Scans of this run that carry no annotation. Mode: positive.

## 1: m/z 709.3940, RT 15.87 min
93.073=45%
116.062=52%
174.131=77%
200.065=92%
280.713=51%
283.283=55%
287.105=41%
302.051=81%
311.290=64%
323.177=91%
374.318=62%
407.157=48%
411.272=69%
451.100=51%
455.350=84%
463.261=49%
491.178=100%
542.097=88%
545.899=63%
561.205=42%
640.427=92%
709.386=55%

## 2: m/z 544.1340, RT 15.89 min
352.740=1%
432.187=1%
544.131=100%

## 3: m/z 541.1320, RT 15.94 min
200.047=2%
200.076=2%
202.067=1%
226.063=1%
277.100=1%
284.053=1%
541.133=100%

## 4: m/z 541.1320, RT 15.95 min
199.057=1%
200.048=1%
201.047=1%
201.070=1%
202.065=1%
212.139=1%
267.112=1%
453.307=1%
498.928=1%
539.194=1%
541.132=100%

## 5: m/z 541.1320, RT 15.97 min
83.086=1%
88.029=1%
91.063=1%
106.083=1%
121.107=1%
130.992=1%
132.006=1%
133.996=1%
172.035=1%
174.129=1%
175.037=1%
181.164=1%
200.051=1%
203.067=1%
258.026=1%
268.113=1%
398.462=1%
403.221=1%
404.248=1%
425.203=1%
460.327=1%
541.131=100%

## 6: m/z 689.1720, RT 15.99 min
343.028=1%
689.171=100%

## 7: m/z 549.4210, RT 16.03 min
69.068=7%
81.074=26%
85.104=19%
95.089=63%
99.081=8%
109.101=20%
127.116=66%
155.148=97%
226.192=7%
298.337=9%
298.360=13%
300.328=8%
306.721=8%
355.291=100%
356.291=12%
377.272=32%
383.321=28%
389.266=14%
405.296=7%
500.224=24%
526.181=8%
540.094=10%

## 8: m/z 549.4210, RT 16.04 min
71.087=43%
81.072=37%
83.089=14%
85.104=20%
95.090=54%
109.108=14%
127.117=22%
137.133=10%
155.150=77%
174.135=9%
198.119=9%
298.355=66%
355.294=100%
356.289=41%
367.421=12%
368.393=9%
377.272=13%
377.295=17%
383.313=11%
383.328=16%
383.345=12%
405.310=12%

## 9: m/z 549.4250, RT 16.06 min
67.058=30%
81.074=72%
85.105=27%
88.079=27%
95.088=64%
109.104=18%
127.114=84%
155.145=92%
167.997=13%
208.097=13%
298.357=65%
299.347=44%
339.352=13%
355.285=100%
355.302=27%
356.292=43%
361.254=32%
377.277=19%
383.316=46%
405.305=18%
465.254=27%
500.280=13%

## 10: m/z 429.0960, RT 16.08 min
73.051=60%
95.095=16%
97.068=42%
137.067=14%
147.071=100%
149.048=69%
150.050=16%
165.091=13%
191.006=10%
197.991=8%
207.040=32%
214.166=7%
215.074=11%
224.201=34%
296.937=8%
315.209=8%
324.996=66%
341.021=63%
341.039=14%
342.026=11%
357.201=9%
398.142=9%

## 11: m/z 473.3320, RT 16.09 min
130.995=6%
132.003=32%
132.998=2%
134.003=9%
150.013=3%
199.060=9%
200.067=100%
201.066=11%
202.065=32%
203.068=2%
267.122=9%
268.131=4%
269.124=3%
335.179=2%
473.329=48%

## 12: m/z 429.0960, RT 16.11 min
73.051=100%
81.074=11%
95.088=26%
109.105=7%
131.042=12%
147.069=94%
148.068=23%
149.046=42%
150.096=13%
154.127=11%
163.075=10%
191.004=11%
203.110=33%
207.040=52%
239.175=7%
295.727=13%
305.133=9%
311.303=7%
324.995=43%
341.026=34%
342.021=10%
369.248=8%

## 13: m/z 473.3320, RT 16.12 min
130.995=5%
132.003=34%
132.997=5%
134.002=12%
150.014=2%
199.059=11%
200.068=100%
201.067=9%
202.066=33%
203.069=2%
267.125=8%
268.131=4%
269.123=4%
335.187=3%
473.329=48%

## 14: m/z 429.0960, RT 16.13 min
73.047=27%
73.057=8%
74.048=6%
81.069=17%
144.980=7%
147.069=100%
148.074=9%
149.049=27%
151.039=11%
159.008=5%
165.100=7%
168.000=5%
172.117=8%
207.041=9%
216.076=9%
252.185=5%
299.698=6%
324.990=40%
326.003=9%
327.000=7%
341.017=37%
369.171=6%

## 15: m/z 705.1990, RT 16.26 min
74.049=1%
147.113=1%
174.130=2%
175.131=1%
197.084=1%
200.070=1%
259.242=1%
264.288=1%
270.867=1%
281.058=1%
283.054=1%
401.001=1%
448.356=1%
644.505=1%
705.202=100%

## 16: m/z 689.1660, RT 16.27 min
119.072=1%
208.041=1%
336.180=1%
345.020=1%
384.251=1%
472.314=1%
632.343=3%
633.342=1%
634.318=1%
648.364=6%
649.369=1%
650.368=1%
689.171=100%

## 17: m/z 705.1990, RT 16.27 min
174.131=2%
210.167=1%
237.122=1%
275.882=1%
705.203=100%

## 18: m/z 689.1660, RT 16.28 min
102.139=1%
148.118=1%
197.042=1%
214.221=1%
344.031=1%
468.268=1%
469.308=1%
542.631=1%
618.304=1%
632.344=5%
633.343=2%
634.341=2%
648.371=3%
649.367=1%
650.380=2%
676.173=1%
689.171=100%

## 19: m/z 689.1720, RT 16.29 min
109.104=1%
167.999=1%
292.258=1%
372.243=1%
460.230=1%
463.119=1%
490.315=1%
536.218=1%
576.287=1%
578.282=1%
592.322=1%
616.310=2%
617.306=1%
617.575=1%
632.339=4%
633.338=1%
635.340=1%
648.364=5%
649.375=1%
650.370=3%
651.370=1%
689.170=100%

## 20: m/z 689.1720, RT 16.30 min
116.059=1%
137.005=1%
168.000=1%
175.141=1%
217.046=1%
343.024=1%
345.021=1%
402.151=1%
435.277=1%
469.309=1%
486.310=1%
595.316=1%
616.302=1%
632.341=6%
633.350=3%
634.338=3%
648.377=8%
649.389=2%
650.364=2%
651.372=1%
673.521=1%
689.172=100%

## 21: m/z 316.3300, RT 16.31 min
70.068=12%
71.075=6%
88.079=100%
100.078=3%
101.041=3%
106.089=46%
121.910=3%
124.964=3%
157.088=3%
158.100=5%
174.140=4%
213.114=4%
254.290=3%
270.279=3%
273.307=3%
298.326=9%
298.881=12%
304.162=4%
316.328=28%

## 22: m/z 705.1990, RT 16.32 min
116.059=1%
134.107=1%
349.147=1%
357.075=1%
638.487=1%
705.202=100%

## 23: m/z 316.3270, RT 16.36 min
70.068=28%
71.074=7%
85.107=9%
86.064=4%
86.111=4%
88.080=100%
90.975=11%
106.089=52%
107.098=4%
109.106=10%
127.959=8%
136.021=10%
156.102=6%
162.132=5%
177.103=4%
211.094=4%
222.097=4%
272.300=4%
298.319=11%
302.699=5%
313.842=5%
316.330=23%

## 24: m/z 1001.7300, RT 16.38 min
291.237=5%
292.242=1%
347.226=47%
347.269=1%
348.229=7%
693.481=46%
694.485=15%
695.485=2%
1001.720=100%

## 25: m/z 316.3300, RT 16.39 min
70.069=39%
71.014=4%
71.089=4%
85.106=7%
86.062=5%
88.080=100%
102.092=10%
106.089=35%
135.123=4%
178.976=6%
181.096=5%
201.048=4%
213.130=4%
236.116=6%
246.095=5%
262.160=5%
277.176=4%
280.161=4%
288.172=4%
289.190=7%
298.316=30%
316.330=58%

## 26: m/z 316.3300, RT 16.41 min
70.068=49%
71.086=6%
86.065=4%
88.078=100%
102.095=19%
106.088=56%
124.966=8%
125.980=5%
154.159=5%
157.100=6%
160.085=4%
166.166=4%
170.110=5%
185.124=4%
200.143=6%
212.122=5%
235.047=4%
238.119=5%
241.103=4%
254.291=6%
298.310=27%
316.329=89%

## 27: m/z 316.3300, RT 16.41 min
67.058=3%
70.068=28%
71.088=6%
72.093=7%
81.071=5%
85.107=19%
88.079=94%
89.081=6%
102.096=6%
106.090=100%
107.093=4%
160.085=6%
174.046=7%
189.173=5%
198.149=3%
212.905=8%
236.108=3%
237.130=4%
284.083=3%
299.317=4%
301.167=5%
316.328=37%

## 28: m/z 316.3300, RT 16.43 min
69.074=3%
70.066=10%
85.101=6%
88.079=100%
89.080=4%
94.074=7%
102.100=6%
105.082=4%
106.090=61%
106.123=5%
107.090=8%
145.086=6%
173.117=3%
191.866=4%
201.052=4%
209.097=3%
214.131=11%
216.111=3%
236.107=3%
279.147=6%
298.310=4%
316.328=38%

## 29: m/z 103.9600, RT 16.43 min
65.042=18%
67.060=7%
77.041=7%
92.054=100%
93.061=30%

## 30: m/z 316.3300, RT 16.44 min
70.069=23%
71.089=10%
79.065=5%
85.106=11%
88.079=100%
91.062=10%
98.965=4%
102.095=11%
106.090=62%
107.087=9%
109.101=5%
157.095=5%
173.098=7%
213.132=4%
235.095=10%
237.116=5%
252.125=4%
261.139=4%
272.291=9%
298.321=9%
299.315=8%
316.330=88%

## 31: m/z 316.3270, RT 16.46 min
70.068=43%
85.104=7%
88.079=54%
89.045=4%
89.084=4%
102.096=10%
106.091=100%
107.091=13%
115.971=4%
158.104=5%
184.115=6%
194.900=4%
213.120=5%
254.281=7%
255.287=5%
256.172=5%
261.123=4%
275.168=5%
298.311=21%
298.340=4%
299.314=21%
316.326=82%

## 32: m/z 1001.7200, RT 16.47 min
291.237=5%
347.226=54%
348.230=7%
665.483=2%
693.481=48%
694.484=16%
695.486=2%
1001.722=100%

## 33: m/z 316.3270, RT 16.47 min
70.067=26%
71.091=7%
88.079=100%
91.057=7%
102.096=16%
106.091=47%
107.093=7%
115.970=4%
123.014=4%
143.081=4%
162.909=5%
172.109=8%
198.202=4%
219.074=12%
238.227=4%
254.288=8%
263.181=5%
272.298=11%
298.320=33%
299.321=9%
300.163=7%
316.329=62%

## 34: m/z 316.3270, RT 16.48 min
70.067=43%
85.112=4%
88.079=100%
97.107=3%
102.095=23%
104.097=7%
106.088=71%
107.089=4%
118.070=5%
133.088=5%
143.076=5%
166.102=3%
213.124=8%
238.115=4%
246.126=4%
255.288=4%
263.171=4%
272.302=6%
289.187=4%
298.320=23%
302.155=6%
316.329=95%

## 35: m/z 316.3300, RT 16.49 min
68.054=5%
70.068=22%
71.087=9%
88.079=100%
102.095=22%
106.065=9%
106.090=82%
117.914=8%
124.978=5%
132.086=7%
147.071=8%
155.159=5%
159.089=5%
213.113=13%
218.096=5%
227.006=8%
254.293=6%
263.131=5%
272.218=6%
274.735=9%
297.298=5%
298.321=24%

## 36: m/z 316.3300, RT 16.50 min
70.067=22%
71.087=8%
71.094=4%
85.105=21%
88.079=98%
89.089=9%
93.075=5%
94.876=6%
102.095=21%
106.090=100%
107.092=8%
134.907=5%
144.078=19%
144.981=4%
166.107=5%
172.112=7%
215.126=4%
254.283=8%
263.131=5%
298.308=16%
298.336=19%
299.314=7%

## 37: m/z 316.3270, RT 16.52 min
68.053=3%
70.068=35%
71.087=5%
85.103=4%
86.064=4%
88.079=81%
89.083=6%
97.103=3%
102.095=18%
103.100=3%
106.091=98%
120.084=3%
135.123=4%
201.031=3%
218.124=7%
223.044=3%
272.297=3%
275.120=6%
291.130=7%
298.315=21%
299.322=6%
316.325=100%

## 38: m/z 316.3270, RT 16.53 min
70.069=35%
71.088=7%
74.062=3%
85.103=9%
88.079=100%
89.079=8%
100.083=3%
102.094=16%
106.091=38%
107.094=14%
109.108=3%
133.087=5%
170.087=7%
207.032=3%
237.129=6%
246.108=4%
256.276=3%
256.300=5%
272.296=16%
298.320=19%
299.323=11%
316.326=67%

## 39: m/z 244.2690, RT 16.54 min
83.064=7%
107.063=10%
124.091=100%
125.095=3%
148.091=11%
165.116=2%

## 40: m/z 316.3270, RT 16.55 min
57.077=10%
70.067=29%
71.089=16%
85.102=4%
88.079=100%
88.118=4%
91.057=4%
102.095=26%
106.090=96%
107.069=4%
107.091=5%
109.106=4%
199.151=4%
211.105=3%
214.075=3%
231.100=4%
236.105=4%
272.305=8%
298.317=21%
299.325=12%
300.324=3%
316.328=68%

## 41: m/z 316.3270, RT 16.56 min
70.070=15%
85.109=3%
88.080=100%
95.089=4%
98.063=4%
102.096=8%
106.090=66%
116.058=3%
124.962=3%
174.134=3%
180.081=6%
193.084=3%
197.098=2%
255.123=5%
255.288=3%
270.279=3%
271.147=3%
272.291=3%
272.304=3%
280.193=4%
298.322=40%
316.331=82%

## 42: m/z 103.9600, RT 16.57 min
65.043=38%
66.050=31%
67.045=5%
67.056=30%
77.041=12%
79.056=5%
92.053=100%
93.063=58%

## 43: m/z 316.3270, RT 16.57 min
70.070=20%
71.080=3%
85.106=14%
88.078=100%
88.975=3%
102.092=17%
103.101=3%
106.090=56%
107.093=8%
114.061=5%
127.152=3%
173.124=6%
190.162=5%
223.006=4%
237.126=8%
250.131=7%
272.304=12%
279.109=3%
298.313=33%
300.325=3%
304.713=6%
316.327=97%

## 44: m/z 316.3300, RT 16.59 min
70.068=16%
85.105=3%
88.078=77%
102.096=14%
106.088=53%
107.089=3%
124.091=4%
148.029=4%
212.110=3%
212.205=8%
213.116=7%
213.138=3%
241.280=3%
245.282=6%
255.088=3%
256.270=4%
272.292=5%
278.143=4%
298.314=41%
299.331=8%
303.158=5%
316.327=100%

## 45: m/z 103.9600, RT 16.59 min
65.043=55%
66.036=6%
66.051=6%
67.058=17%
78.035=8%
79.059=21%
80.053=23%
89.041=7%
92.053=100%
93.061=48%

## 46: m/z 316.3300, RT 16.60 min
54.019=3%
57.073=4%
70.068=16%
70.074=4%
85.103=4%
88.080=88%
91.055=2%
102.095=28%
102.122=9%
106.091=37%
106.122=4%
107.093=3%
129.085=2%
157.068=5%
236.106=4%
238.254=3%
282.319=3%
289.134=3%
295.887=3%
298.311=13%
299.318=10%
316.328=100%

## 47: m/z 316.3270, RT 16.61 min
62.080=4%
70.067=25%
71.069=3%
71.087=3%
73.027=3%
85.106=4%
88.078=74%
102.088=4%
102.095=4%
102.102=4%
103.098=3%
106.089=56%
107.088=3%
119.088=3%
197.092=4%
236.106=4%
261.118=3%
298.318=34%
299.330=9%
301.045=3%
313.730=9%
316.329=100%

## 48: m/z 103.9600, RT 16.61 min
65.035=17%
65.045=44%
67.048=11%
67.056=35%
77.042=59%
78.036=15%
79.056=62%
80.056=13%
89.038=13%
92.052=100%
93.063=92%

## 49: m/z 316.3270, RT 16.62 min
70.069=10%
71.089=10%
85.106=4%
88.079=100%
89.908=2%
91.057=7%
102.093=18%
103.059=2%
104.002=3%
106.091=64%
107.064=3%
107.091=6%
112.119=3%
168.088=3%
213.116=4%
236.109=2%
237.114=4%
254.290=2%
272.306=9%
298.316=46%
301.211=2%
316.330=70%

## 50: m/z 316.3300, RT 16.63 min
70.068=48%
85.105=15%
88.079=91%
89.083=5%
102.094=20%
106.089=41%
156.057=4%
162.136=3%
164.089=3%
169.073=3%
198.099=4%
213.120=28%
236.107=5%
237.118=5%
270.129=5%
272.303=5%
280.311=3%
288.158=10%
298.317=36%
299.320=5%
300.178=3%
316.328=100%

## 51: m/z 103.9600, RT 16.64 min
65.041=57%
66.048=10%
67.045=7%
77.037=7%
78.042=8%
79.061=8%
80.061=7%
91.058=7%
92.054=100%
93.058=48%

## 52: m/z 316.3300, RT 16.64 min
70.068=18%
71.089=7%
85.105=7%
88.080=69%
89.084=4%
93.073=13%
102.093=19%
106.091=77%
108.080=3%
143.093=3%
161.176=3%
198.142=3%
212.107=4%
213.121=4%
236.112=8%
272.307=5%
278.151=3%
298.323=23%
299.300=5%
299.322=9%
305.123=7%
316.329=100%

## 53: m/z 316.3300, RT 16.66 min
70.069=38%
82.070=6%
85.104=5%
88.078=71%
89.084=15%
102.092=34%
103.097=5%
106.089=76%
107.092=9%
166.102=4%
193.870=4%
213.119=15%
236.108=6%
237.154=12%
245.078=4%
248.104=4%
254.286=4%
272.314=9%
273.164=5%
298.311=35%
300.322=5%
316.328=100%

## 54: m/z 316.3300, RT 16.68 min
70.069=35%
72.089=4%
86.064=3%
88.079=100%
89.085=3%
95.089=4%
102.094=17%
106.091=77%
107.089=2%
167.999=3%
183.067=2%
183.102=2%
213.120=3%
214.127=2%
236.109=6%
237.122=3%
264.168=3%
272.304=5%
298.317=19%
299.316=5%
299.329=4%
316.329=100%

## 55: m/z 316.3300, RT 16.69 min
69.949=7%
70.067=32%
72.096=2%
86.062=5%
88.079=82%
89.080=6%
102.096=16%
106.091=80%
144.090=2%
163.080=3%
199.105=4%
221.124=3%
237.119=7%
238.118=4%
254.288=5%
255.298=7%
272.303=4%
276.135=3%
298.317=26%
299.320=8%
300.314=4%
316.327=100%

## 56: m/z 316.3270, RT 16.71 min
70.068=35%
71.087=3%
85.058=3%
85.106=4%
86.062=3%
88.079=100%
89.078=4%
102.094=26%
106.089=65%
107.094=3%
144.091=2%
169.993=2%
174.130=4%
198.135=2%
227.135=2%
235.881=2%
248.794=3%
278.140=2%
298.319=41%
299.321=3%
302.143=3%
316.329=95%

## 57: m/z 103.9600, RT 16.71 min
65.043=30%
66.052=3%
67.059=14%
77.043=10%
78.040=5%
79.059=20%
80.055=15%
81.070=10%
89.042=4%
92.053=100%
93.062=28%

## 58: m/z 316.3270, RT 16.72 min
70.068=28%
71.088=4%
85.106=4%
88.080=75%
89.086=2%
102.095=10%
106.090=53%
107.096=4%
118.087=2%
130.068=3%
193.870=3%
213.127=3%
236.105=3%
237.110=3%
254.301=2%
272.301=3%
273.301=2%
278.151=2%
298.319=19%
299.318=7%
299.334=2%
316.326=100%

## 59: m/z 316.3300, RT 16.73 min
70.068=37%
71.088=5%
85.105=5%
88.079=69%
89.080=6%
102.094=18%
104.048=12%
106.090=54%
107.093=6%
130.083=2%
135.083=4%
144.092=6%
213.118=6%
238.117=3%
246.077=3%
254.292=4%
272.311=3%
278.152=3%
298.320=49%
299.322=7%
302.806=4%
316.327=100%

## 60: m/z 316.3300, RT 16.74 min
70.067=25%
71.070=4%
71.091=5%
85.106=5%
88.079=72%
89.080=3%
102.096=13%
106.091=32%
107.045=4%
107.096=4%
158.098=4%
213.118=3%
223.108=3%
237.119=4%
238.127=3%
254.294=7%
255.227=2%
272.299=5%
298.317=12%
302.101=3%
303.144=5%
316.328=100%

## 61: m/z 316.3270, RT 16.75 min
70.069=19%
71.090=8%
85.098=9%
88.079=86%
102.094=21%
106.091=83%
144.087=6%
145.092=4%
181.087=3%
212.113=9%
213.120=6%
237.115=8%
247.130=5%
274.171=4%
278.144=5%
279.030=4%
298.319=33%
299.324=5%
300.140=4%
300.178=5%
312.154=3%
316.327=100%

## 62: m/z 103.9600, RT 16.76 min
65.045=76%
67.063=26%
77.045=36%
79.053=13%
79.065=13%
80.055=13%
92.047=33%
92.055=100%
93.063=29%

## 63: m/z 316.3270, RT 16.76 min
70.070=31%
71.088=8%
85.105=7%
88.078=97%
89.078=5%
102.093=39%
106.089=55%
107.071=4%
107.093=8%
112.116=3%
169.109=9%
206.083=3%
213.116=8%
213.133=3%
213.256=3%
240.174=5%
244.722=9%
254.285=4%
270.156=4%
272.299=7%
298.322=18%
316.327=100%

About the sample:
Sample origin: Gaeumannomyces graminis
MS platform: Xevo G2 Q-Tof
Preparation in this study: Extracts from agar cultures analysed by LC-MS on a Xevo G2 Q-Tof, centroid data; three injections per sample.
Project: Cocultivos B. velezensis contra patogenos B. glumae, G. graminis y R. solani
